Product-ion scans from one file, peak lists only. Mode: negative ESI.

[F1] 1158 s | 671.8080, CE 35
BEGIN PEAKS
• [234.0535, 12]
• [549.1713, 11]
• [567.1818, 43]
• [568.1852, 10]
• [585.1930, 9]
• [644.3407, 15]
• [645.3428, 5]
• [662.8008, 100]
• [663.3021, 53]
• [663.8039, 10]
END PEAKS

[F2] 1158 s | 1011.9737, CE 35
BEGIN PEAKS
• [660.3387, 4]
• [774.4177, 20]
• [775.4199, 8]
• [840.3815, 3]
• [920.3729, 100]
• [921.3723, 49]
• [922.3739, 11]
END PEAKS

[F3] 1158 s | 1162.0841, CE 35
BEGIN PEAKS
• [1095.0562, 20]
• [1132.0712, 26]
• [1132.5719, 33]
• [1133.0732, 20]
• [1138.0709, 21]
• [1138.5677, 43]
• [1139.0662, 36]
• [1147.0753, 95]
• [1147.5759, 100]
• [1148.0762, 49]
END PEAKS

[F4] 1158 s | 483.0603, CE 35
BEGIN PEAKS
• [227.0720, 9]
• [307.0285, 100]
• [308.0318, 9]
• [403.1037, 3]
END PEAKS

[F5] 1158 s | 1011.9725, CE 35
BEGIN PEAKS
• [660.3358, 3]
• [774.4148, 24]
• [775.4180, 10]
• [840.3785, 3]
• [920.3684, 100]
• [921.3713, 54]
• [922.3739, 13]
• [1002.9650, 84]
• [1003.4662, 80]
• [1003.9678, 33]
END PEAKS

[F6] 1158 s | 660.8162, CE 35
BEGIN PEAKS
• [651.8102, 100]
• [652.3107, 67]
• [652.8117, 19]
END PEAKS

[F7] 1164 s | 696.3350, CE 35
BEGIN PEAKS
• [305.0894, 7]
• [687.3285, 100]
• [687.8291, 73]
• [688.3302, 19]
END PEAKS

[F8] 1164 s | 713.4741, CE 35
BEGIN PEAKS
• [677.4964, 100]
• [678.4987, 28]
END PEAKS

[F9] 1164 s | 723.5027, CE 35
BEGIN PEAKS
• [677.4980, 100]
• [678.4986, 24]
END PEAKS

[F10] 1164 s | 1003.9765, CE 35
BEGIN PEAKS
• [644.3443, 8]
• [645.3470, 2]
• [758.4244, 18]
• [759.4257, 7]
• [840.3837, 3]
• [920.3770, 100]
• [921.3725, 48]
• [922.3730, 10]
• [995.4753, 3]
• [1003.9817, 15]
END PEAKS

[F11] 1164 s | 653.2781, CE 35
BEGIN PEAKS
• [372.0866, 12]
• [612.2714, 4]
• [612.7738, 3]
• [621.2776, 2]
• [635.2659, 6]
• [635.7672, 4]
• [644.2713, 100]
• [644.7723, 59]
• [645.2730, 14]
END PEAKS

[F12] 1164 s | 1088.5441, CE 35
BEGIN PEAKS
• [1049.0155, 19]
• [1057.5233, 24]
• [1058.0233, 31]
• [1058.5238, 19]
• [1062.0217, 28]
• [1062.5204, 28]
• [1070.5308, 58]
• [1071.0281, 100]
• [1071.5272, 69]
• [1072.0267, 26]
END PEAKS

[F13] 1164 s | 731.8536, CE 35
BEGIN PEAKS
• [376.1264, 10]
• [377.1296, 2]
• [722.8465, 100]
• [723.3479, 57]
• [723.8496, 13]
END PEAKS

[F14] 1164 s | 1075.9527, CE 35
BEGIN PEAKS
• [1014.4226, 11]
• [1014.9245, 13]
• [1030.4293, 15]
• [1030.9298, 27]
• [1031.4314, 21]
• [1031.9332, 13]
• [1057.9401, 57]
• [1058.4379, 100]
• [1058.9369, 74]
• [1059.4351, 29]
END PEAKS

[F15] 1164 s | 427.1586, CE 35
BEGIN PEAKS
• [154.9956, 3]
• [223.0944, 2]
• [225.1103, 14]
• [327.1057, 12]
• [359.8705, 9]
• [383.1682, 100]
• [384.1716, 13]
• [409.1484, 3]
END PEAKS

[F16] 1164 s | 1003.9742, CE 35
BEGIN PEAKS
• [644.3415, 6]
• [758.4203, 28]
• [759.4233, 10]
• [840.3792, 3]
• [920.3691, 100]
• [921.3716, 63]
• [922.3740, 15]
• [994.9680, 26]
• [995.4685, 30]
• [995.9707, 12]
END PEAKS

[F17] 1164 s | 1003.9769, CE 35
BEGIN PEAKS
• [644.3472, 11]
• [703.3265, 5]
• [758.4276, 21]
• [759.4266, 8]
• [920.3822, 100]
• [921.3723, 48]
• [922.3700, 10]
• [994.9767, 6]
• [995.4771, 8]
• [1003.9812, 5]
END PEAKS

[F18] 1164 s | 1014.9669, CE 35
BEGIN PEAKS
• [644.3442, 4]
• [758.4235, 8]
• [845.3375, 4]
• [898.3645, 4]
• [920.3732, 38]
• [921.3745, 19]
• [922.3769, 4]
• [942.3557, 100]
• [943.3544, 50]
• [944.3556, 11]
END PEAKS

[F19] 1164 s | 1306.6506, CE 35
BEGIN PEAKS
• [1177.5225, 67]
• [1178.5156, 70]
• [1275.6285, 68]
• [1276.1323, 100]
• [1276.6313, 72]
• [1277.1326, 31]
• [1284.6376, 36]
• [1285.1385, 43]
• [1289.1368, 61]
• [1289.6422, 50]
END PEAKS

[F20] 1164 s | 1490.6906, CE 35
BEGIN PEAKS
• [1433.2035, 25]
• [1433.7012, 21]
• [1441.7061, 52]
• [1442.2068, 95]
• [1442.7083, 76]
• [1443.2083, 36]
• [1450.7124, 56]
• [1451.2125, 100]
• [1451.7129, 73]
• [1452.2137, 31]
END PEAKS

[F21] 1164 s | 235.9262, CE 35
BEGIN PEAKS
• [101.9409, 40]
• [145.9306, 100]
END PEAKS

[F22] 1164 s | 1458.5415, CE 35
BEGIN PEAKS
• [1156.4865, 15]
• [1157.4966, 8]
• [1174.5004, 34]
• [1175.5024, 15]
• [1272.4774, 19]
• [1325.5468, 13]
• [1342.5535, 94]
• [1343.5570, 42]
• [1360.5638, 100]
• [1361.5660, 44]
END PEAKS

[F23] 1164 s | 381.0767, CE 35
BEGIN PEAKS
• [255.1140, 100]
• [256.1175, 11]
END PEAKS

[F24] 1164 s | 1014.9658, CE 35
BEGIN PEAKS
• [644.3414, 3]
• [758.4200, 7]
• [920.3687, 34]
• [921.3713, 17]
• [922.3737, 3]
• [942.3506, 100]
• [943.3529, 50]
• [944.3559, 11]
END PEAKS

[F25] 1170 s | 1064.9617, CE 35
BEGIN PEAKS
• [925.4270, 12]
• [1003.4340, 9]
• [1003.9350, 11]
• [1038.4399, 14]
• [1038.9386, 16]
• [1039.4362, 10]
• [1046.9504, 54]
• [1047.4482, 100]
• [1047.9465, 70]
• [1048.4453, 28]
END PEAKS

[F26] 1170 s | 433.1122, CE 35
BEGIN PEAKS
• [231.1003, 7]
• [257.0796, 100]
• [258.0830, 10]
• [365.8881, 2]
END PEAKS

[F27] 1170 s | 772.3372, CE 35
BEGIN PEAKS
• [465.2350, 31]
• [466.2381, 7]
• [483.2456, 11]
• [500.2723, 3]
• [580.2616, 76]
• [581.2643, 16]
• [736.3146, 29]
• [737.3179, 7]
• [754.3250, 100]
• [755.3275, 20]
END PEAKS

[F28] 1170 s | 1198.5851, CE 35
BEGIN PEAKS
• [1119.0571, 16]
• [1119.5583, 22]
• [1120.0596, 13]
• [1167.5653, 23]
• [1168.0656, 33]
• [1168.5657, 23]
• [1176.5706, 80]
• [1177.0713, 100]
• [1177.5723, 57]
• [1178.0726, 13]
END PEAKS

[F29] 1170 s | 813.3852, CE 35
BEGIN PEAKS
• [539.1892, 23]
• [540.1918, 7]
• [758.4196, 3]
• [804.3781, 100]
• [804.8792, 76]
• [805.3805, 20]
END PEAKS

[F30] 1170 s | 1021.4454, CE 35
BEGIN PEAKS
• [827.4265, 6]
• [925.4263, 9]
• [955.4257, 6]
• [994.9252, 12]
• [995.4236, 13]
• [995.9221, 7]
• [1003.4346, 61]
• [1003.9318, 100]
• [1004.4300, 69]
• [1004.9288, 26]
END PEAKS

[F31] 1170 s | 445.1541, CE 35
BEGIN PEAKS
• [361.2227, 13]
• [365.1963, 5]
• [376.8639, 2]
• [376.9385, 7]
• [378.0161, 10]
• [399.1696, 100]
• [400.1731, 16]
• [427.1651, 4]
END PEAKS

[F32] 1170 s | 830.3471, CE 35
BEGIN PEAKS
• [798.3458, 67]
• [798.8480, 47]
• [806.3351, 63]
• [806.8362, 53]
• [812.3344, 49]
• [812.8362, 43]
• [815.3403, 60]
• [815.8414, 45]
• [821.3403, 100]
• [821.8408, 45]
END PEAKS

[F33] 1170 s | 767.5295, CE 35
BEGIN PEAKS
• [677.4959, 100]
• [678.4989, 26]
END PEAKS

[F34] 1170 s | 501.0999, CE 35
BEGIN PEAKS
• [339.0828, 40]
• [367.0776, 9]
• [395.0724, 23]
• [432.8922, 17]
• [433.1114, 100]
• [433.9493, 7]
• [434.1150, 18]
• [455.0934, 38]
• [464.0416, 7]
• [465.0470, 8]
END PEAKS

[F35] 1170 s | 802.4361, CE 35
BEGIN PEAKS
• [332.1246, 23]
• [362.1350, 29]
• [592.2971, 29]
• [607.3447, 34]
• [742.5378, 23]
• [754.4149, 16]
• [772.4239, 63]
• [773.4258, 19]
• [784.4237, 100]
• [785.4272, 28]
END PEAKS

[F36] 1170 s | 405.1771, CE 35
BEGIN PEAKS
• [167.1449, 7]
• [229.1450, 11]
• [268.8860, 7]
• [278.9150, 6]
• [336.8553, 19]
• [336.8741, 10]
• [361.1866, 100]
• [362.1899, 14]
• [387.1651, 85]
• [388.1684, 10]
END PEAKS

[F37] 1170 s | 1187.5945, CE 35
BEGIN PEAKS
• [1099.5601, 20]
• [1108.0668, 34]
• [1108.5680, 57]
• [1109.0685, 31]
• [1156.5764, 27]
• [1157.0752, 54]
• [1157.5747, 39]
• [1165.5808, 65]
• [1166.0811, 100]
• [1166.5811, 60]
END PEAKS

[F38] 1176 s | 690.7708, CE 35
BEGIN PEAKS
• [420.1498, 13]
• [514.1897, 15]
• [666.7586, 11]
• [667.2598, 7]
• [672.7583, 11]
• [673.2605, 7]
• [675.7635, 8]
• [681.7639, 100]
• [682.2653, 48]
• [682.7663, 9]
END PEAKS

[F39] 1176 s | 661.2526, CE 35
BEGIN PEAKS
• [283.1417, 31]
• [397.1842, 45]
• [566.2250, 31]
• [608.7309, 26]
• [609.2287, 39]
• [643.2416, 100]
• [643.7409, 66]
• [644.2413, 25]
• [652.2469, 81]
• [652.7477, 43]
END PEAKS

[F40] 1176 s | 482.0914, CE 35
BEGIN PEAKS
• [305.1007, 3]
• [320.1284, 4]
• [374.1388, 9]
• [392.8156, 3]
• [402.1336, 100]
• [403.1368, 18]
• [414.8887, 8]
• [418.1285, 2]
END PEAKS

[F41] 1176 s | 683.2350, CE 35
BEGIN PEAKS
• [265.1307, 29]
• [283.1415, 68]
• [397.1841, 100]
• [566.2254, 21]
• [588.2060, 22]
• [668.2274, 22]
• [673.2297, 34]
• [673.7335, 24]
• [674.2315, 32]
• [674.7232, 21]
END PEAKS

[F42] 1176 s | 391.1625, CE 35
BEGIN PEAKS
• [167.0207, 100]
• [168.0243, 3]
• [215.0019, 4]
• [255.2328, 2]
• [322.8868, 3]
• [373.2018, 2]
END PEAKS

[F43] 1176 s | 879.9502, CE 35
BEGIN PEAKS
• [721.3695, 20]
• [785.8901, 23]
• [786.3917, 18]
• [821.4089, 22]
• [821.9103, 16]
• [856.4375, 16]
• [864.9430, 100]
• [865.4444, 88]
• [865.9459, 36]
• [870.9423, 17]
END PEAKS

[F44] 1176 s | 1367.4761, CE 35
BEGIN PEAKS
• [610.1877, 9]
• [854.2573, 36]
• [855.2604, 10]
• [951.2736, 57]
• [952.2767, 17]
• [969.2868, 7]
• [1319.4546, 8]
• [1337.4641, 8]
• [1349.4648, 100]
• [1350.4662, 41]
END PEAKS

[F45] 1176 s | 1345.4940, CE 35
BEGIN PEAKS
• [717.2493, 9]
• [832.2758, 26]
• [911.2817, 9]
• [929.2918, 45]
• [930.2952, 13]
• [1297.4728, 11]
• [1309.4730, 17]
• [1310.4670, 15]
• [1327.4829, 100]
• [1328.4854, 50]
END PEAKS

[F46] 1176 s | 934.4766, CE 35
BEGIN PEAKS
• [890.4506, 29]
• [890.9502, 28]
• [891.4530, 7]
• [897.4534, 8]
• [903.4554, 12]
• [903.9561, 15]
• [904.4534, 6]
• [912.4619, 100]
• [912.9632, 75]
• [913.4653, 24]
END PEAKS

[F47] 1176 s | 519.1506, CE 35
BEGIN PEAKS
• [285.1130, 10]
• [299.1288, 32]
• [453.1501, 9]
• [475.1611, 7]
• [501.1701, 12]
• [501.6681, 6]
• [509.6808, 5]
• [510.1729, 100]
• [510.6739, 43]
• [511.1758, 13]
END PEAKS

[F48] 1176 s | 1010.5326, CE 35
BEGIN PEAKS
• [355.1983, 40]
• [441.1886, 93]
• [642.3826, 38]
• [653.3419, 22]
• [654.3245, 44]
• [713.4198, 41]
• [849.4617, 100]
• [850.4654, 21]
• [893.4511, 95]
• [992.5204, 59]
END PEAKS

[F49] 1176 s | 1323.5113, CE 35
BEGIN PEAKS
• [793.2696, 21]
• [810.2960, 38]
• [827.3222, 20]
• [907.3125, 100]
• [908.3145, 27]
• [1287.4946, 39]
• [1288.4834, 55]
• [1305.5052, 36]
• [1306.5073, 34]
• [1323.5160, 26]
END PEAKS

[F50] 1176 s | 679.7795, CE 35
BEGIN PEAKS
• [398.1682, 9]
• [514.1898, 9]
• [655.7682, 13]
• [661.7681, 61]
• [662.2692, 36]
• [662.7702, 11]
• [664.7732, 9]
• [670.7733, 100]
• [671.2745, 56]
• [671.7758, 12]
END PEAKS

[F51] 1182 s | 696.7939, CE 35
BEGIN PEAKS
• [372.0867, 14]
• [655.7881, 7]
• [656.2897, 4]
• [664.7934, 2]
• [678.7821, 10]
• [679.2836, 5]
• [687.7876, 100]
• [688.2881, 67]
• [688.7885, 15]
END PEAKS

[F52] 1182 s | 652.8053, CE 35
BEGIN PEAKS
• [494.2250, 17]
• [558.7460, 33]
• [559.2475, 17]
• [592.2882, 23]
• [609.2879, 51]
• [609.7896, 26]
• [637.7986, 100]
• [638.2999, 56]
• [643.7985, 59]
• [644.3000, 31]
END PEAKS

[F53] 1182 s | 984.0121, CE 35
BEGIN PEAKS
• [940.4850, 22]
• [946.9913, 40]
• [947.4926, 48]
• [947.9940, 27]
• [953.4908, 23]
• [961.9964, 100]
• [962.4977, 100]
• [962.9992, 51]
• [969.0043, 36]
• [969.5059, 35]
END PEAKS

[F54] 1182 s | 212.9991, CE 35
BEGIN PEAKS
• [92.9280, 9]
• [125.8731, 12]
• [139.1126, 9]
• [151.1127, 14]
• [153.1282, 100]
• [166.9934, 48]
• [168.9891, 11]
• [169.1231, 11]
• [169.9139, 12]
• [197.1180, 99]
END PEAKS

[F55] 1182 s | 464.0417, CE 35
BEGIN PEAKS
• [290.0244, 6]
• [348.0297, 100]
• [349.0342, 20]
• [357.7776, 6]
• [361.0376, 32]
• [362.0408, 6]
• [390.0403, 5]
• [405.0274, 20]
• [419.2162, 7]
• [419.7777, 13]
END PEAKS

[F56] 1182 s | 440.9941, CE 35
BEGIN PEAKS
• [151.0403, 8]
• [187.0071, 11]
• [230.9970, 93]
• [232.0002, 6]
• [333.0113, 100]
• [334.0145, 12]
• [361.0382, 4]
• [361.1121, 58]
• [362.1155, 10]
END PEAKS

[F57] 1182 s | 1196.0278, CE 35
BEGIN PEAKS
• [707.2684, 21]
• [827.4266, 10]
• [925.4267, 10]
• [1169.5057, 13]
• [1170.0046, 16]
• [1170.5038, 10]
• [1178.0160, 65]
• [1178.5146, 100]
• [1179.0135, 70]
• [1179.5125, 23]
END PEAKS

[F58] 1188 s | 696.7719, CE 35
BEGIN PEAKS
• [283.1414, 11]
• [397.1840, 14]
• [609.2265, 14]
• [637.2620, 18]
• [672.7600, 13]
• [678.7601, 44]
• [679.2596, 38]
• [679.7596, 16]
• [687.7654, 100]
• [688.2660, 52]
END PEAKS

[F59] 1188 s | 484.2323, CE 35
BEGIN PEAKS
• [424.2102, 100]
• [425.2134, 15]
• [438.2257, 8]
END PEAKS

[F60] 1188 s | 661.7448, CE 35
BEGIN PEAKS
• [283.1414, 8]
• [397.1843, 13]
• [494.2000, 19]
• [643.7336, 30]
• [644.2337, 25]
• [644.7340, 9]
• [652.2468, 12]
• [652.7390, 100]
• [653.2400, 43]
• [653.7414, 8]
END PEAKS

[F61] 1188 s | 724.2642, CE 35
BEGIN PEAKS
• [405.0641, 42]
• [427.0867, 39]
• [569.1154, 29]
• [581.7323, 55]
• [582.2338, 22]
• [662.7584, 78]
• [663.2607, 40]
• [693.7359, 100]
• [694.2377, 49]
• [702.7403, 37]
END PEAKS

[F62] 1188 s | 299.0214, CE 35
BEGIN PEAKS
• [107.0498, 2]
• [187.0068, 87]
• [188.0103, 5]
• [190.9281, 5]
• [219.8453, 2]
• [263.7949, 3]
• [271.0650, 100]
• [272.0684, 9]
• [281.1979, 3]
END PEAKS

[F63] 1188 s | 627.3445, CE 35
BEGIN PEAKS
• [187.0063, 100]
• [188.0101, 4]
• [397.0024, 3]
• [451.2692, 9]
• [580.9172, 5]
• [581.2277, 4]
• [599.2375, 16]
• [600.2418, 4]
• [609.2930, 3]
END PEAKS

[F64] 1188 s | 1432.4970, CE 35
BEGIN PEAKS
• [919.2782, 28]
• [1016.2942, 65]
• [1017.2971, 20]
• [1394.5483, 20]
• [1395.5497, 13]
• [1397.4658, 11]
• [1414.4858, 100]
• [1415.4879, 43]
• [1416.5293, 28]
• [1417.5337, 17]
END PEAKS

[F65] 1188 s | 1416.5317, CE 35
BEGIN PEAKS
• [788.2867, 15]
• [886.2884, 16]
• [903.3134, 48]
• [1000.3292, 78]
• [1001.3325, 25]
• [1380.5107, 22]
• [1381.5032, 26]
• [1394.5502, 16]
• [1398.5212, 100]
• [1399.5236, 80]
END PEAKS

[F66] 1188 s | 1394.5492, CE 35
BEGIN PEAKS
• [637.2647, 4]
• [766.3077, 2]
• [864.3089, 2]
• [881.3353, 3]
• [898.3618, 2]
• [978.3520, 7]
• [979.3546, 2]
• [1376.5460, 9]
• [1377.5419, 7]
• [1394.5551, 100]
END PEAKS

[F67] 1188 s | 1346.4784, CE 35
BEGIN PEAKS
• [815.2487, 6]
• [832.2755, 13]
• [911.2816, 10]
• [929.2913, 100]
• [930.2947, 31]
• [947.3033, 14]
• [1310.4559, 48]
• [1311.4583, 20]
• [1328.4677, 67]
• [1329.4702, 24]
END PEAKS

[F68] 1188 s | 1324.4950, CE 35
BEGIN PEAKS
• [695.2667, 7]
• [793.2673, 28]
• [794.2701, 8]
• [810.2938, 9]
• [907.3099, 40]
• [908.3116, 16]
• [1288.4751, 35]
• [1289.4736, 20]
• [1306.4877, 100]
• [1307.4885, 40]
END PEAKS

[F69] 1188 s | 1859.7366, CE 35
BEGIN PEAKS
• [1376.5383, 5]
• [1377.5380, 6]
• [1378.5400, 4]
• [1394.5486, 96]
• [1395.5514, 100]
• [1396.5541, 52]
• [1397.5575, 18]
• [1398.5608, 5]
END PEAKS

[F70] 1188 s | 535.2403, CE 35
BEGIN PEAKS
• [173.0084, 89]
• [359.1131, 46]
• [359.1833, 100]
• [360.1875, 18]
• [361.2226, 94]
• [399.0027, 19]
• [473.2386, 22]
• [476.2045, 65]
• [499.2175, 23]
• [517.2295, 22]
END PEAKS

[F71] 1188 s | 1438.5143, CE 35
BEGIN PEAKS
• [908.2685, 8]
• [925.2944, 34]
• [926.2976, 10]
• [1022.3104, 62]
• [1023.3134, 21]
• [1040.3239, 7]
• [1402.4952, 7]
• [1416.5310, 7]
• [1420.5024, 100]
• [1421.5038, 44]
END PEAKS

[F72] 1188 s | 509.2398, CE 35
BEGIN PEAKS
• [175.0251, 5]
• [222.1245, 3]
• [240.1354, 6]
• [333.0076, 3]
• [333.2072, 100]
• [334.2104, 14]
• [440.8882, 2]
END PEAKS

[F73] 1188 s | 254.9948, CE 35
BEGIN PEAKS
• [187.0068, 100]
• [188.0103, 6]
• [219.8453, 6]
END PEAKS

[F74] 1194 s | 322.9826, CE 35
BEGIN PEAKS
• [187.0069, 100]
• [188.0104, 6]
• [216.9525, 5]
• [226.9993, 20]
• [228.9950, 86]
• [229.9982, 5]
• [242.9512, 11]
• [242.9644, 11]
• [243.0253, 10]
• [254.9943, 35]
END PEAKS

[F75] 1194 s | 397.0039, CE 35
BEGIN PEAKS
• [187.0070, 100]
• [188.0105, 5]
END PEAKS

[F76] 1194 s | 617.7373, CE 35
BEGIN PEAKS
• [283.1413, 13]
• [397.1839, 20]
• [479.1932, 13]
• [494.1999, 10]
• [599.7256, 28]
• [600.2252, 18]
• [600.7250, 7]
• [608.7310, 100]
• [609.2307, 65]
• [609.7326, 11]
END PEAKS

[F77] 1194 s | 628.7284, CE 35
BEGIN PEAKS
• [283.1414, 13]
• [380.1575, 4]
• [397.1840, 22]
• [398.1873, 4]
• [494.2001, 4]
• [501.1746, 6]
• [609.2261, 8]
• [619.7215, 100]
• [620.2224, 52]
• [620.7236, 14]
END PEAKS

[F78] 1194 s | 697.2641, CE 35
BEGIN PEAKS
• [265.1311, 9]
• [283.1418, 30]
• [380.1579, 40]
• [381.1619, 6]
• [637.2619, 10]
• [679.2520, 85]
• [679.7525, 61]
• [680.2538, 20]
• [688.2572, 100]
• [688.7584, 41]
END PEAKS

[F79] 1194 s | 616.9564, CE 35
BEGIN PEAKS
• [428.9403, 5]
• [536.0026, 3]
• [536.9978, 100]
• [538.0004, 15]
END PEAKS

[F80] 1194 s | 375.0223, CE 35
BEGIN PEAKS
• [171.0302, 3]
• [187.0073, 100]
• [188.0108, 6]
• [266.9640, 4]
• [267.0318, 14]
• [268.9063, 3]
• [285.0422, 6]
• [287.9400, 3]
• [295.0485, 7]
• [306.9362, 22]
END PEAKS

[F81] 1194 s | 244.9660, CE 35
BEGIN PEAKS
• [96.9600, 8]
• [187.0068, 100]
• [188.0103, 6]
• [200.9587, 2]
END PEAKS

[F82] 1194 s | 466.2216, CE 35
BEGIN PEAKS
• [165.1287, 100]
• [166.1321, 7]
• [209.1185, 5]
• [224.0695, 4]
• [227.1291, 3]
• [241.1446, 9]
• [242.0799, 5]
• [407.1473, 17]
• [434.1944, 68]
• [435.1985, 8]
END PEAKS

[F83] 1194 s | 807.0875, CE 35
BEGIN PEAKS
• [397.0041, 100]
• [398.0073, 9]
• [585.0177, 6]
• [600.9826, 5]
• [601.9870, 4]
END PEAKS

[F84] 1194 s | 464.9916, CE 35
BEGIN PEAKS
• [187.0071, 5]
• [316.9647, 2]
• [384.9603, 18]
• [385.9633, 3]
• [397.0030, 100]
• [398.0061, 15]
END PEAKS

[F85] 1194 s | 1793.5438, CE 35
BEGIN PEAKS
• [1399.5035, 4]
• [1417.5145, 100]
• [1418.5172, 41]
• [1605.5288, 62]
• [1606.5312, 43]
END PEAKS

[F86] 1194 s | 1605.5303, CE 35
BEGIN PEAKS
• [1381.4948, 3]
• [1396.5337, 2]
• [1399.5040, 16]
• [1400.5065, 8]
• [1417.5142, 100]
• [1418.5172, 50]
• [1583.5461, 4]
• [1584.5503, 2]
END PEAKS

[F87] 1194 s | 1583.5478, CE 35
BEGIN PEAKS
• [1377.5226, 14]
• [1378.5247, 5]
• [1395.5330, 100]
• [1396.5353, 51]
END PEAKS

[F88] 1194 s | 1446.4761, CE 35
BEGIN PEAKS
• [1236.4792, 4]
• [1240.4510, 8]
• [1241.4481, 4]
• [1258.4611, 100]
• [1259.4641, 44]
END PEAKS

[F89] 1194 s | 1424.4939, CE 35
BEGIN PEAKS
• [1218.4709, 8]
• [1219.4645, 4]
• [1236.4816, 100]
• [1237.4840, 44]
END PEAKS

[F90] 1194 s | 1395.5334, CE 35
BEGIN PEAKS
• [637.2620, 29]
• [864.3047, 77]
• [865.3077, 23]
• [881.3313, 25]
• [978.3469, 98]
• [979.3485, 37]
• [1359.5128, 51]
• [1360.5118, 42]
• [1377.5253, 100]
• [1378.5258, 52]
END PEAKS

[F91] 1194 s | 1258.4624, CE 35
BEGIN PEAKS
• [501.1750, 7]
• [630.2172, 10]
• [728.2182, 7]
• [745.2439, 27]
• [842.2599, 38]
• [843.2629, 10]
• [1222.4406, 12]
• [1223.4348, 9]
• [1240.4507, 100]
• [1241.4525, 41]
END PEAKS

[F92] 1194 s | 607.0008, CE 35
BEGIN PEAKS
• [187.0074, 3]
• [397.0032, 100]
• [398.0060, 9]
END PEAKS

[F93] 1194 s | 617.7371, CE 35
BEGIN PEAKS
• [265.1311, 23]
• [283.1416, 67]
• [380.1576, 18]
• [397.1843, 100]
• [479.1935, 66]
• [494.2004, 53]
• [590.2252, 17]
• [599.7262, 91]
• [600.2260, 59]
• [600.7269, 20]
END PEAKS

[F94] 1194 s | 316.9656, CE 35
BEGIN PEAKS
• [180.9124, 4]
• [187.0069, 100]
• [188.0104, 5]
• [237.0080, 11]
• [270.9593, 13]
END PEAKS

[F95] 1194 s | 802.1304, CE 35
BEGIN PEAKS
• [266.9652, 22]
• [375.0222, 100]
• [376.0257, 8]
• [392.0489, 83]
• [393.0519, 7]
• [397.0037, 14]
• [580.0632, 22]
• [614.0560, 5]
• [733.9432, 6]
• [742.5380, 94]
END PEAKS

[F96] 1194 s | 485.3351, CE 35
BEGIN PEAKS
• [187.0066, 6]
• [365.1418, 6]
• [377.0009, 6]
• [378.0870, 7]
• [405.1012, 4]
• [425.2136, 4]
• [438.9096, 2]
• [439.3284, 100]
• [440.3315, 23]
• [441.1975, 9]
END PEAKS

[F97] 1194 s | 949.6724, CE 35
BEGIN PEAKS
• [761.1996, 4]
• [903.6639, 100]
• [904.6667, 37]
END PEAKS

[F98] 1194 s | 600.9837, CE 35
BEGIN PEAKS
• [412.9682, 14]
• [521.0256, 100]
• [522.0280, 15]
END PEAKS

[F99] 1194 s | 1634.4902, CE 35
BEGIN PEAKS
• [1236.4778, 3]
• [1240.4497, 4]
• [1258.4611, 100]
• [1259.4646, 38]
• [1446.4745, 93]
• [1447.4773, 55]
END PEAKS

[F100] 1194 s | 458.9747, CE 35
BEGIN PEAKS
• [187.0071, 12]
• [322.9213, 6]
• [378.0878, 3]
• [379.0168, 100]
• [380.0199, 13]
• [412.9680, 58]
• [413.9709, 7]
END PEAKS
